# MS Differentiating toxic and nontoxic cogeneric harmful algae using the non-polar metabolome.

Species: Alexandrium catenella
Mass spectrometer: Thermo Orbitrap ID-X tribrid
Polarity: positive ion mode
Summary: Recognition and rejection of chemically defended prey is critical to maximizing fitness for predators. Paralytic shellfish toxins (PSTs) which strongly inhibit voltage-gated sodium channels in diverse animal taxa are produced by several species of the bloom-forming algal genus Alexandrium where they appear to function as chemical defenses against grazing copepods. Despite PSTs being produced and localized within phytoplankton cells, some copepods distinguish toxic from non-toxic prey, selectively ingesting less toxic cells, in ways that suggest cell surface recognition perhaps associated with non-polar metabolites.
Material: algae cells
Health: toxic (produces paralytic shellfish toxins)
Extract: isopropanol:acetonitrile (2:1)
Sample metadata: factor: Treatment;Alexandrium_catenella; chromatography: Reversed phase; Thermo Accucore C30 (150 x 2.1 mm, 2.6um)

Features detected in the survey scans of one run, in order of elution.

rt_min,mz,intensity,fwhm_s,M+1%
4.36,722.605,5.6e5,6,45
4.37,635.499,5.8e5,6,40
4.40,758.572,4.3e6,4,51
4.40,735.496,3.8e6,5,60
4.40,894.682,1.7e6,4,69
4.40,800.589,7.3e5,5,48
4.41,436.342,1.4e6,34,-
4.41,478.389,1.1e6,31,-
4.41,792.591,1.0e6,5,49
4.41,492.405,5.8e5,34,-
4.42,592.650,1.7e6,4,39
4.43,1147.909,1.1e6,5,71
4.43,608.525,1.1e6,6,41
4.43,635.572,1.0e6,4,39
4.43,952.179,9.0e5,8,23
4.44,1174.956,1.0e6,4,72
4.44,563.467,7.2e5,6,-
4.46,569.435,1.9e6,4,35
4.46,920.698,7.4e5,4,64
4.46,545.456,6.6e5,6,47
4.46,1180.021,5.8e5,3,93
4.47,585.449,4.9e6,6,36
4.47,749.533,1.5e6,5,53
4.47,369.352,1.1e6,7,-
4.47,951.677,8.1e5,9,32
4.47,494.566,6.4e5,4,41
4.47,932.661,6.3e5,8,75
4.47,786.573,6.0e5,4,37
4.48,577.519,2.0e6,5,35
4.48,771.573,1.6e6,4,-
4.48,788.589,1.2e6,5,-
4.48,692.559,9.9e5,4,36
4.48,1176.886,8.1e5,5,77
4.49,612.496,4.8e6,6,40
4.49,825.549,3.2e6,4,58
4.49,603.535,2.9e6,6,44
4.49,775.549,2.9e6,4,51
4.49,1098.715,2.7e6,6,67
4.49,771.515,1.1e6,6,39
4.50,797.530,2.9e6,4,49
4.50,851.564,2.8e6,3,55
4.50,846.609,5.3e6,4,54
4.50,800.604,3.5e6,5,41
4.50,593.525,1.1e6,6,39
4.50,590.476,1.1e6,4,36
4.50,772.574,9.9e5,5,44
4.50,929.665,7.4e5,8,101
4.50,922.677,6.2e5,4,68
4.50,964.666,6.2e5,6,56
4.50,789.592,5.8e5,6,41
4.50,1099.674,5.7e5,6,87
4.52,609.449,1.8e6,5,48
4.52,965.600,6.8e5,10,75
4.52,657.520,5.9e5,5,50
4.53,568.494,5.0e6,5,33
4.53,604.494,4.9e6,4,46
4.54,720.562,4.3e6,3,45
4.54,850.617,2.8e6,4,61
4.54,613.483,2.1e6,4,42
4.54,1247.940,1.6e6,5,84
4.54,285.242,1.4e6,5,18
4.54,595.472,1.3e6,3,31
4.54,725.518,1.1e6,4,42
4.54,1221.924,1.0e6,3,58
4.54,651.439,8.4e5,5,46
4.56,1060.802,1.0e6,6,70
4.56,848.588,9.1e5,4,55
4.56,691.523,7.6e5,5,31
4.56,660.577,6.6e5,4,33
4.57,658.541,3.9e6,7,47
4.58,756.598,1.2e6,5,53
4.58,1102.849,6.6e5,6,82
4.59,671.497,1.2e6,6,-
4.59,511.556,8.7e5,6,26
4.59,907.651,7.4e5,10,80
4.60,649.515,1.9e6,6,42
4.62,774.609,2.4e6,4,46
4.62,610.184,2.4e6,4,28
4.62,736.620,1.4e6,6,51
4.62,593.525,1.2e6,6,42
4.62,750.636,6.9e5,6,50
4.62,694.573,2.7e6,6,42
4.62,754.619,2.5e6,4,53
4.62,638.583,1.2e6,5,37
4.62,615.507,7.1e5,6,45
4.63,656.525,1.1e6,5,49
4.65,772.594,1.5e6,6,51
4.65,797.589,8.5e5,5,53
4.66,732.556,6.7e5,5,54
4.66,806.614,6.3e5,5,66
4.67,958.734,7.9e5,8,75
4.68,450.467,2.6e6,4,34
4.68,537.572,5.8e5,4,35
4.70,550.629,5.3e6,4,41
4.70,705.651,8.0e5,5,-
4.71,649.588,2.2e6,4,47
4.71,691.635,1.4e6,4,45
4.71,762.573,1.4e6,5,48
4.71,1230.035,7.3e5,3,76
4.71,1208.053,5.7e5,3,95
4.72,1138.956,1.9e6,3,73
4.72,541.586,1.1e6,2,-
4.73,1054.653,3.0e6,7,66
4.73,535.433,2.9e6,4,35
4.73,1047.877,2.4e6,3,68
4.73,942.739,1.1e6,7,55
4.73,530.478,6.3e5,4,36
4.74,987.904,1.1e6,3,68
4.74,843.755,8.6e5,6,67
4.75,788.589,1.1e6,6,54
4.75,780.577,6.9e5,7,48
4.77,498.536,3.8e6,6,34
4.77,526.567,1.4e6,4,30
4.77,497.515,1.3e6,4,25
4.78,475.460,2.7e6,4,31
4.78,993.053,1.8e6,3,72
4.79,682.541,1.7e6,5,61
4.79,927.930,9.0e5,4,52
4.79,1007.069,8.7e5,3,58
4.79,940.723,8.3e5,4,78
4.79,880.666,7.4e5,5,79
4.79,936.661,6.7e5,4,50
4.80,606.509,1.2e6,4,43
4.80,806.591,8.3e5,6,37
4.80,173.448,6.5e5,8,-
4.80,814.604,5.8e5,6,54
4.81,1203.029,1.1e6,3,79
4.81,1102.849,8.7e5,6,75
4.82,1583.144,2.1e6,4,107
4.82,580.614,9.2e5,3,35
4.82,566.598,9.0e5,4,-
4.82,1137.906,8.0e5,3,88
4.82,616.551,6.5e5,3,-
4.83,780.596,6.3e5,2,-
4.84,173.449,6.9e5,7,-
4.84,1779.375,6.9e5,3,52
4.85,479.494,4.0e6,6,32
4.85,1141.940,2.7e6,4,61
4.85,1347.882,5.1e6,4,90
4.85,736.543,4.4e6,7,-
4.85,1398.989,2.2e6,5,102
4.85,632.525,1.9e6,5,49
4.85,1369.938,1.4e6,4,-
4.85,792.606,8.4e5,6,62
4.85,721.507,8.4e5,7,-
4.85,738.550,6.7e5,7,-
4.86,706.496,6.7e5,5,38
4.86,1325.900,6.5e5,4,65
4.87,707.491,3.0e6,7,-
4.87,722.528,1.1e6,7,58
4.88,737.547,2.5e6,7,-
4.88,808.630,5.6e5,4,61
4.89,722.510,5.7e5,6,-
4.93,1162.870,9.7e5,4,70
4.95,964.666,1.7e6,14,70
4.95,1068.786,5.6e5,5,69
4.96,870.682,5.5e6,4,60
4.96,984.692,7.1e5,4,66
4.96,1054.771,6.9e5,6,74
4.97,492.405,6.7e5,19,-
4.98,786.609,2.0e6,5,53
4.98,582.509,8.3e5,7,45
5.00,479.493,2.8e6,6,30
5.00,566.598,2.3e6,5,38
5.00,580.614,1.4e6,6,43
5.01,436.342,1.5e6,19,-
5.02,770.651,1.4e6,5,53
5.02,413.266,6.9e5,20,30
5.02,942.739,5.8e5,7,59
5.03,992.697,1.0e6,10,60
5.03,969.622,7.8e5,12,73
5.05,976.702,8.8e5,9,-
5.06,948.671,1.1e6,15,-
5.07,802.604,1.6e6,6,50
5.08,637.480,8.8e5,4,39
5.08,953.627,7.4e5,17,-
5.08,977.706,5.8e5,15,-
5.09,632.525,2.0e6,6,44
5.11,828.620,9.3e5,6,49
5.12,696.650,9.4e5,5,50
5.15,658.541,1.9e6,4,50
5.15,606.546,5.9e5,7,46
5.15,977.600,5.6e5,5,62
5.16,946.656,1.1e6,11,70
5.17,974.687,9.3e5,11,80
5.17,620.682,9.2e5,6,42
5.17,1128.865,6.2e5,4,77
5.18,1016.734,7.4e5,9,66
5.18,708.512,7.3e5,6,57
5.18,951.611,5.8e5,10,-
5.19,663.454,7.3e5,5,46
5.20,1139.810,8.1e5,4,70
5.21,892.667,8.6e5,12,66
5.22,942.739,6.7e5,6,75
5.22,869.590,5.9e5,12,75
5.23,538.539,1.1e6,2,24
5.23,1134.854,6.6e5,6,72
5.24,624.640,2.4e6,4,36
5.24,638.656,2.2e6,5,43
5.24,582.593,1.4e6,4,34
5.24,926.708,1.3e6,6,57
5.25,928.663,5.2e6,4,70
5.25,537.535,3.6e6,4,37
5.25,573.487,1.4e6,2,-
5.25,1038.739,6.5e5,3,75
5.25,1068.669,6.0e5,4,63
5.26,1010.708,1.3e6,4,82
5.26,977.600,8.8e5,5,73
5.26,1519.155,8.3e5,4,112
5.26,335.258,6.0e5,4,-
5.27,591.498,3.0e6,4,42
5.27,794.591,2.4e6,5,46
5.27,832.609,9.4e5,4,47
5.27,1080.786,6.9e5,5,79
5.27,966.682,6.4e5,23,-
5.28,1203.971,4.0e6,5,80
5.28,573.488,2.2e6,3,36
5.28,1056.807,1.5e6,5,84
5.28,864.635,1.5e6,11,56
5.29,720.590,2.6e6,6,39
5.29,636.556,1.9e6,4,40
5.29,522.597,5.9e5,5,-
5.30,1815.212,1.6e6,4,134
5.30,799.604,1.2e6,5,55
5.31,908.530,3.6e6,4,-
5.31,931.519,3.3e6,4,69
5.31,912.538,2.5e6,4,39
5.31,1088.833,2.1e6,4,72
5.31,1522.011,1.5e6,3,108
5.31,954.595,8.1e5,4,76
5.32,634.541,4.0e6,4,41
5.32,1010.658,2.9e6,4,84
5.32,639.496,7.9e5,4,42
5.32,1818.067,6.9e5,4,132
5.33,848.640,1.0e6,17,-
5.34,1114.849,6.2e5,6,-
5.35,876.671,6.0e5,10,58
5.39,526.519,9.4e5,5,43
5.39,952.724,8.3e5,6,58
5.39,748.594,6.3e5,6,40
5.40,856.666,4.3e6,4,53
5.40,924.693,1.1e6,6,66
5.41,1304.003,2.1e6,4,98
5.41,756.635,8.9e5,5,43
5.41,623.503,8.7e5,5,42
5.42,924.525,2.8e6,4,-
5.42,947.514,1.7e6,4,69
5.42,994.771,6.2e5,7,61
5.43,641.514,1.8e6,4,45
5.43,313.274,1.4e6,5,25
5.43,992.697,7.9e5,8,80
5.43,1566.039,7.3e5,3,112
5.43,1012.637,3.5e6,4,73
5.43,800.625,3.2e6,5,54
5.43,928.533,2.8e6,4,41
5.43,907.522,2.4e6,4,-
5.43,1026.653,2.2e6,4,69
5.43,1850.057,6.7e5,4,130
5.44,779.565,5.1e6,4,46
5.44,948.671,1.3e6,12,70
5.44,868.535,9.7e5,4,63
5.44,794.593,8.0e5,5,53
5.44,849.643,7.2e5,14,-
5.45,846.624,2.0e6,7,50
5.45,1330.018,1.5e6,4,91
5.45,916.703,9.5e5,8,57
5.46,452.483,3.3e6,6,-
5.46,339.289,9.4e5,6,28
5.46,923.553,8.8e5,4,64
5.47,1070.823,1.1e6,6,69
5.47,874.656,8.9e5,9,53
5.48,1356.034,1.1e6,4,86
5.48,667.530,1.1e6,5,60
5.48,976.702,7.5e5,12,-
5.48,705.486,5.8e5,6,31
5.49,453.486,1.1e6,6,14
5.50,918.682,1.8e6,7,60
5.50,946.713,1.1e6,7,66
5.50,1012.724,8.1e5,6,74
5.51,810.603,1.2e6,4,56
5.51,1082.802,9.3e5,4,68
5.51,1096.817,6.1e5,6,79
5.52,593.457,4.3e6,5,45
5.52,638.514,1.7e6,4,48
5.52,615.438,1.5e6,5,46
5.52,923.637,8.0e5,6,58
5.53,910.677,1.2e6,6,58
5.54,980.755,1.5e6,6,76
5.54,938.708,1.1e6,6,69
5.54,994.771,1.0e6,6,65
5.55,478.498,7.5e5,5,44
5.60,413.266,8.0e5,13,-
5.60,942.739,5.7e5,6,63
5.60,416.373,5.7e5,15,-
5.62,563.465,9.4e5,4,32
5.62,948.729,6.6e5,6,65
5.63,570.620,6.5e5,2,-
5.65,1129.956,1.1e6,4,76
5.65,808.609,9.4e5,7,50
5.66,930.679,8.7e5,4,54
5.66,570.621,8.5e5,3,-
5.66,871.786,1.1e6,6,63
5.66,814.619,1.0e6,2,55
5.66,800.604,9.2e5,2,57
5.66,940.723,7.2e5,5,61
5.66,786.588,6.9e5,4,-
5.66,834.624,6.8e5,6,58
5.66,772.572,6.5e5,3,-
5.66,824.661,6.1e5,3,53
5.67,549.488,2.4e6,4,37
5.67,1151.016,1.1e6,3,74
5.67,1018.713,1.0e6,7,80
5.67,657.468,7.7e5,6,41
5.68,1048.000,1.3e6,4,67
5.68,902.687,9.7e5,4,66
5.68,694.562,7.1e5,4,46
5.68,612.556,6.9e5,4,29
5.69,526.567,2.1e6,7,43
5.69,962.011,2.0e6,6,67
5.69,1042.792,1.6e6,4,76
5.69,1069.982,1.1e6,5,68
5.69,554.598,9.6e5,6,29
5.69,948.671,6.7e5,6,73
5.70,1064.707,2.7e6,4,64
5.70,710.572,2.2e6,4,45
5.70,1134.854,1.3e6,4,72
5.70,503.491,9.1e5,8,36
5.70,994.713,6.0e5,8,83
5.70,879.600,5.7e5,5,56
5.71,507.525,2.6e6,4,37
5.71,594.630,1.4e6,4,37
5.71,608.645,7.5e5,5,51
5.71,1114.849,6.8e5,4,84
5.71,892.667,5.7e5,7,60
5.72,720.578,7.9e5,9,54
5.72,1058.802,7.9e5,5,73
5.72,1162.886,5.9e5,4,63
5.73,988.724,9.6e5,6,73
5.73,660.556,9.0e5,6,58
5.73,1016.755,6.8e5,5,69
5.74,849.517,4.0e6,5,70
5.74,788.625,1.6e6,4,51
5.74,848.640,8.7e5,9,57
5.74,1420.049,8.5e5,4,107
5.76,936.622,9.6e5,5,82
5.77,1026.653,5.4e6,6,85
5.77,1040.669,3.7e6,5,89
5.77,766.577,3.3e6,7,56
5.77,907.522,3.3e6,6,71
5.77,938.541,2.9e6,4,-
5.77,942.549,2.4e6,5,45
5.77,961.530,2.1e6,6,71
5.77,1878.088,9.1e5,4,110
5.77,794.609,7.8e5,7,78
5.77,912.693,7.0e5,4,48
5.78,771.533,6.0e5,8,59
5.78,920.698,7.4e5,10,-
5.79,814.641,1.7e6,4,45
5.79,1028.658,1.3e6,6,21
5.79,686.572,1.0e6,4,55
5.79,901.675,8.0e5,8,34
5.80,1108.817,4.8e6,4,82
5.80,1038.739,3.9e6,4,73
5.80,1122.833,3.2e6,4,83
5.80,1066.770,3.0e6,4,70
5.82,1043.695,9.9e5,4,79
5.85,908.697,5.0e6,6,65
5.85,900.671,1.1e6,9,-
5.85,928.703,9.1e5,8,66
5.85,970.749,6.6e5,8,65
5.85,826.598,6.1e5,5,69
5.85,905.627,6.0e5,8,63
5.86,758.222,4.8e6,4,58
5.88,615.496,7.5e5,4,47
5.89,610.541,1.6e6,5,42
5.89,507.525,6.9e5,6,49
5.89,974.539,6.8e5,5,73
5.89,734.593,8.8e5,8,47
5.89,594.630,6.6e5,5,46
5.89,762.625,6.2e5,9,49
5.89,804.672,5.9e5,8,50
5.93,636.556,6.4e5,4,44
5.97,436.342,1.5e6,48,29
5.99,972.786,6.5e5,5,69
6.00,958.771,1.0e6,5,64
6.00,920.697,7.3e5,3,-
6.00,916.724,5.7e5,5,69
6.01,888.693,5.6e5,5,71
6.03,1038.689,8.0e5,4,92
6.04,951.584,1.7e6,5,69
6.04,973.566,1.5e6,5,67
6.04,891.527,1.1e6,4,66
6.04,1110.854,6.6e5,5,75
6.06,1084.839,4.1e6,4,69
6.08,1022.802,5.3e6,6,71
6.08,966.739,4.2e6,6,72
6.08,921.701,6.5e5,12,-
6.09,938.708,4.9e6,6,68
6.09,943.663,2.0e6,6,63
6.09,965.719,6.6e5,6,42
